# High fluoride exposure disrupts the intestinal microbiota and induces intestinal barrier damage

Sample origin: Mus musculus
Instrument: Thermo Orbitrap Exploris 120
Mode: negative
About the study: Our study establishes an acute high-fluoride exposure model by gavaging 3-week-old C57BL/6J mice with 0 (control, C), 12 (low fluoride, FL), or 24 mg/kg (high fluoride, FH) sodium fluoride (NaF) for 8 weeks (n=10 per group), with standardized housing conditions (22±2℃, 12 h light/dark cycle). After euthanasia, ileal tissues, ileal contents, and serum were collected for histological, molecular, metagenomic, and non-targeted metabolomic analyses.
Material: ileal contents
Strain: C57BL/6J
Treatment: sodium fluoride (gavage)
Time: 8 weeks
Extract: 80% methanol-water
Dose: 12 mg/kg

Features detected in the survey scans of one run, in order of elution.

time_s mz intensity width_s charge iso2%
357 627.4831 4.8e5 3 1 -
357 521.4929 4.3e5 48 - -
358 399.2531 1.5e6 3 1 -
358 451.2695 6.4e5 4 - -
358 583.4567 5.7e5 2 1 -
358 450.2674 1.3e6 3 - -
358 407.2791 1.2e6 14 1 -
358 361.2737 5.3e5 2 1 -
359 98.9389 2.5e6 2 - -
359 115.9204 2.7e6 4 - -
359 442.2951 6.2e5 2 - -
359 496.2667 4.7e5 10 1 -
359 369.2749 1.8e6 2 1 -
359 486.2853 6.3e5 22 - -
360 577.3736 7.2e5 2 1 -
360 192.9284 5.4e5 32 - -
360 198.8079 4.4e5 27 - -
360 518.1416 2.6e6 6 1 101
360 100.9289 5.6e5 3 - -
360 555.3433 9.1e5 2 1 -
360 441.3003 8.6e5 2 - -
360 190.9280 8.3e5 32 - -
360 522.1354 8.1e5 5 1 15
360 205.8393 6.0e5 7 - -
361 557.1505 8.3e5 4 1 13
361 490.2954 7.1e5 2 1 -
361 100.9291 4.5e5 6 - -
361 621.3636 4.5e5 2 1 -
361 393.2765 4.1e5 3 - -
361 432.2779 8.2e5 2 1 -
361 402.2673 4.6e5 3 1 -
361 207.8363 5.3e5 8 - -
361 443.1573 4.7e5 3 1 32
362 505.3007 3.1e6 2 1 7
362 395.1521 2.3e6 3 1 -
362 295.2271 7.6e5 3 1 -
362 531.3167 5.8e5 2 1 -
362 605.2253 5.0e5 3 1 -
362 462.2276 4.5e5 2 - -
362 115.9204 3.5e6 3 - -
362 234.8193 1.5e6 21 - -
362 474.0395 4.1e5 3 1 28
362 472.0424 4.0e5 3 - -
363 317.2114 5.4e5 2 1 -
363 593.3682 2.7e6 2 1 9
363 537.3267 9.7e5 3 1 -
363 193.8151 8.9e5 26 - -
363 466.2930 5.7e5 1 - -
363 146.9383 4.0e5 33 - -
363 91.0035 1.8e6 26 - -
363 369.1728 1.2e6 6 - -
363 467.2974 5.9e5 2 1 -
363 236.8165 5.7e5 17 - -
363 342.2638 4.7e5 3 1 -
364 609.3633 7.8e5 3 1 -
364 201.8016 1.8e6 27 - -
364 323.1708 8.5e5 2 1 -
364 337.1420 7.4e5 2 1 45
364 542.2203 1.6e6 2 1 13
364 250.1443 7.2e5 2 1 -
364 510.2839 6.1e5 2 1 -
364 478.2719 5.2e5 2 - -
364 384.2743 4.8e5 2 1 -
364 560.2311 3.9e5 2 1 -
365 380.2796 1.3e6 2 1 -
365 563.3425 8.2e5 2 1 -
365 401.0903 5.9e5 3 - -
365 481.3131 5.2e5 4 1 -
365 409.3060 4.6e5 2 1 -
365 485.2820 1.8e6 25 - -
365 295.2272 1.1e6 2 1 -
365 609.4724 5.0e5 2 1 -
366 403.2844 1.2e6 4 1 -
366 249.1490 4.0e5 3 1 -
366 100.9291 4.9e5 6 - -
366 406.2508 4.2e5 2 1 41
367 416.2795 5.4e5 2 1 -
367 395.2905 1.2e6 2 1 -
367 399.1833 1.3e6 2 1 9
367 391.2842 9.7e5 2 1 -
367 335.2351 5.1e5 2 - -
367 727.4105 1.3e6 3 1 12
367 489.3212 6.6e5 2 1 -
367 360.2534 5.6e5 2 1 -
367 443.3158 5.0e5 2 1 -
367 479.2922 4.3e5 2 - -
368 568.3608 1.1e6 5 1 8
368 531.3164 6.3e5 3 1 -
369 453.3005 1.2e6 2 1 -
369 499.3059 1.0e6 2 1 -
369 336.2536 2.7e6 2 1 -
369 683.3818 1.0e6 2 1 13
369 619.4339 6.9e5 2 1 35
369 436.1786 6.7e5 2 1 -
369 701.3926 4.3e5 2 1 -
369 697.4881 7.7e5 2 1 15
369 423.3468 4.8e5 14 - -
370 409.2949 6.8e5 2 1 -
370 363.2893 5.5e5 2 1 -
370 342.2638 8.1e5 2 - -
